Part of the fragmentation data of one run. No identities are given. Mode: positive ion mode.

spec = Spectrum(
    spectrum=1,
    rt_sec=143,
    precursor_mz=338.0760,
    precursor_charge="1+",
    mz=[321.1653,320.3982,306.2775,303.3695,221.1487,212.1380,195.0330,163.1667],
    h=[100.0,17.8,3.4,13.2,3.1,4.4,4.7,4.5]
)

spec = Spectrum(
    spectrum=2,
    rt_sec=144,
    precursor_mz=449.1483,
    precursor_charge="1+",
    mz=[449.1475,393.0865,337.0237,260.9925],
    h=[10.1,100.0,54.5,7.4]
)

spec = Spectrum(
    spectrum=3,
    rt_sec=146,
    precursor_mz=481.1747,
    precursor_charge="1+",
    mz=[481.1754,425.1125,369.0501,245.0939,195.0418,189.0312,181.0262],
    h=[24.4,100.0,11.3,51.0,3.8,18.3,33.2]
)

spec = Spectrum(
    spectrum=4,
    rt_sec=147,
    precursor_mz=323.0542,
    mz=[323.0544,197.0462,196.0450,195.0418,180.0504,167.0354,166.0344,165.0311,127.0154,112.9996],
    h=[36.4,39.7,100.0,62.0,3.7,3.8,11.3,12.1,9.2,4.1]
)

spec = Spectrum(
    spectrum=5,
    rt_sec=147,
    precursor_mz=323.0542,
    mz=[305.1900,280.2079,239.1271,197.0066,196.0116,195.0385,166.0374,165.0815],
    h=[6.7,6.5,3.6,60.4,100.0,78.1,4.1,3.8]
)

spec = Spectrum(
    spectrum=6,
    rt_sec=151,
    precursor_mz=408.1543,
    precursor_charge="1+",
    mz=[321.0229,88.0735],
    h=[12.1,100.0]
)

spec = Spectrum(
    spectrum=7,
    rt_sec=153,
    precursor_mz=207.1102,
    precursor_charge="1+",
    mz=[190.0879,189.0818,187.8206,178.9400,166.0618,165.1317,164.1290,163.0302,161.0715,151.1349,149.0616,148.0667,146.9474,137.1083,134.8403,122.1538,121.1173,119.0925,115.1221,112.1097],
    h=[28.6,61.8,3.9,18.7,8.9,100.0,85.8,14.0,73.2,8.2,18.7,48.5,27.1,4.4,8.2,22.9,10.3,20.2,6.9,5.1]
)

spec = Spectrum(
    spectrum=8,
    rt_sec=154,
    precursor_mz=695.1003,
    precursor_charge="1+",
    mz=[605.7971,408.3696,375.0574,362.3861,343.0315,335.8789,298.3010,280.9857,263.8589,254.0933,226.8710,224.8009,209.1221,128.9530,106.0489,104.9178],
    h=[5.1,4.3,67.0,6.1,100.0,5.2,4.8,5.5,5.1,12.4,5.7,5.6,5.1,5.9,4.4,4.7]
)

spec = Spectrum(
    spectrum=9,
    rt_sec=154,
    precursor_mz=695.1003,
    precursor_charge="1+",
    mz=[689.0151,686.4536,681.5932,678.1827,677.3409,674.6245,661.1750,635.3707,613.2541,504.9804,375.0400,343.0324],
    h=[12.0,3.3,3.5,6.9,7.4,3.8,3.5,5.3,3.3,3.5,94.2,100.0]
)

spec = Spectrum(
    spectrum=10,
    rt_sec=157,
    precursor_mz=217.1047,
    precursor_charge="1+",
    mz=[202.9737,199.1809,198.1700,189.1913,185.1876,184.0861,181.0889,175.1357,172.9948,171.1694,161.0538,157.8802,157.0520,155.0379,154.0213,148.0110,147.1041,132.0531,127.0921,116.9935,111.0681,101.0472,99.9640,86.1140,77.0705],
    h=[14.2,100.0,4.9,28.6,43.6,10.7,13.5,29.5,37.5,9.9,3.8,17.1,12.0,30.5,17.8,5.8,4.8,7.6,6.1,5.3,8.7,5.4,17.8,7.4,5.2]
)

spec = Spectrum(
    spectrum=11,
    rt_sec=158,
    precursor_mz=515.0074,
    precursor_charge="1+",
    mz=[268.9986,186.9954,104.9921],
    h=[48.8,100.0,32.9]
)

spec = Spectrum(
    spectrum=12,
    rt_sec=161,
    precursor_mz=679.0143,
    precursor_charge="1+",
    mz=[350.9178,268.9984,186.9953,104.9920],
    h=[3.6,100.0,50.1,11.4]
)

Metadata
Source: Homo sapiens
MS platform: LTQ Velos ETD
Method: lipidomics LC-MS/MS positive mode
Material: cerebrospinal fluid
Clinical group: undiagnosed disease patient or family member
Data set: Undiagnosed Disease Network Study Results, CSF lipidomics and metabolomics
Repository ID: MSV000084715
